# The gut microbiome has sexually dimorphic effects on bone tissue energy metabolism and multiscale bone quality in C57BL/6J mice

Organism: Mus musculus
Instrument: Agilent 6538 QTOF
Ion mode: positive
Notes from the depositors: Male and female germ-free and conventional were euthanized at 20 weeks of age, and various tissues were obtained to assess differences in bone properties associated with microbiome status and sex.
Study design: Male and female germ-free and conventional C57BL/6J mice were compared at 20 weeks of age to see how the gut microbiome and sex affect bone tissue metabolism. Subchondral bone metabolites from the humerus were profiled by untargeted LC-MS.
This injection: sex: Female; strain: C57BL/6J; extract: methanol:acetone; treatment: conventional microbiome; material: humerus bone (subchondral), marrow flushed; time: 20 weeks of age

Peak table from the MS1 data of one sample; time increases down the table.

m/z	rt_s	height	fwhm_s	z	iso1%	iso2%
315.082	7	9.5e2	10	-	-	-
162.996	11	6.9e3	13	-	-	-
132.984	11	6.6e3	39	-	-	-
226.152	11	6.3e3	10	-	-	-
122.160	11	2.9e3	41	-	-	-
104.958	11	2.4e3	40	-	-	-
274.058	11	1.9e3	7	-	-	-
133.956	11	1.9e3	11	-	-	-
137.110	13	7.6e3	42	-	-	-
362.924	13	5.1e3	39	-	-	-
107.965	13	4.0e3	39	-	-	-
231.053	13	4.0e3	29	-	-	-
289.119	13	2.5e3	41	-	-	-
298.965	13	2.3e3	17	-	-	-
267.113	13	1.6e3	6	-	-	-
126.973	13	1.5e3	36	-	-	-
770.841	13	1.2e3	12	-	-	-
373.225	13	1.2e3	23	-	-	-
276.059	13	1.1e3	9	-	-	-
104.012	13	9.5e2	7	-	-	-
214.136	14	6.4e3	41	-	-	-
162.047	14	5.5e3	39	-	-	-
270.975	14	2.7e3	39	-	-	-
162.012	14	2.3e3	30	-	-	-
101.114	14	2.2e3	10	-	-	-
634.865	14	1.7e3	33	-	-	-
120.078	14	1.6e3	16	-	-	-
273.160	14	1.1e3	5	-	-	-
260.044	14	1.0e3	12	-	-	-
349.176	15	2.0e3	40	-	-	-
256.957	15	1.8e3	36	-	-	-
366.956	15	1.6e3	30	-	-	-
296.091	15	1.4e3	7	-	-	-
277.100	15	1.2e3	8	-	-	-
305.154	17	3.5e3	17	-	-	-
255.054	17	3.4e3	39	-	-	-
243.936	17	2.6e3	18	-	-	-
215.124	17	1.8e3	16	-	-	-
146.999	17	1.4e3	16	-	-	-
176.062	18	5.0e3	41	-	-	-
147.087	18	1.4e3	23	-	-	-
135.001	19	6.7e3	39	-	-	-
134.093	19	6.1e3	42	-	-	-
430.908	19	3.9e3	39	-	-	-
291.110	19	3.1e3	14	-	-	-
227.158	19	2.0e3	36	-	-	-
165.009	19	1.7e3	38	-	-	-
297.164	19	1.5e3	22	-	-	-
323.039	19	1.4e3	33	-	-	-
434.939	19	1.0e3	7	-	-	-
148.110	21	7.6e3	42	-	-	-
125.087	21	4.6e3	37	-	-	-
498.891	21	2.6e3	38	-	-	-
203.026	21	2.0e3	29	-	-	-
205.043	21	1.3e3	19	-	-	-
369.258	21	1.3e3	16	-	-	-
269.991	21	1.1e3	16	-	-	-
507.324	21	9.9e2	22	-	-	-
189.010	22	1.9e3	15	-	-	-
267.113	22	1.8e3	27	-	-	-
136.057	22	1.4e3	7	-	-	-
151.126	24	2.9e3	18	-	-	-
566.880	24	2.7e3	37	-	-	-
135.102	24	2.6e3	40	-	-	-
198.993	24	1.5e3	22	-	-	-
162.992	25	8.2e3	16	-	-	-
184.977	25	6.7e3	39	-	-	-
191.024	25	2.1e3	39	-	-	-
437.183	25	1.6e3	31	-	-	-
337.097	25	1.4e3	21	-	-	-
295.087	26	6.8e3	40	-	-	-
121.086	26	4.7e3	42	-	-	-
355.141	26	2.1e3	37	-	-	-
109.081	26	1.3e3	18	-	-	-
329.100	26	1.3e3	20	-	-	-
105.994	26	9.8e2	8	-	-	-
319.145	28	3.3e3	40	-	-	-
161.013	28	3.3e3	39	-	-	-
190.039	28	2.8e3	37	-	-	-
133.956	28	2.1e3	22	-	-	-
319.219	28	1.3e3	14	-	-	-
118.120	29	4.8e3	41	-	-	-
204.058	29	2.5e3	38	-	-	-
176.035	29	2.4e3	38	-	-	-
104.104	29	1.8e3	40	-	-	-
268.958	29	1.8e3	37	-	-	-
177.010	29	1.3e3	36	-	-	-
172.089	29	1.1e3	14	-	-	-
138.101	30	6.0e3	41	-	-	-
295.147	30	3.3e3	39	-	-	-
245.095	30	2.6e3	39	-	-	-
106.062	30	2.3e3	40	-	-	-
215.119	30	2.1e3	25	-	-	-
167.152	30	1.4e3	40	-	-	-
245.073	30	1.3e3	11	-	-	-
174.010	30	1.3e3	19	-	-	-
162.996	32	7.5e3	15	-	-	-
130.155	32	3.1e3	41	-	-	-
217.041	32	2.1e3	39	-	-	-
217.077	32	2.1e3	39	-	-	-
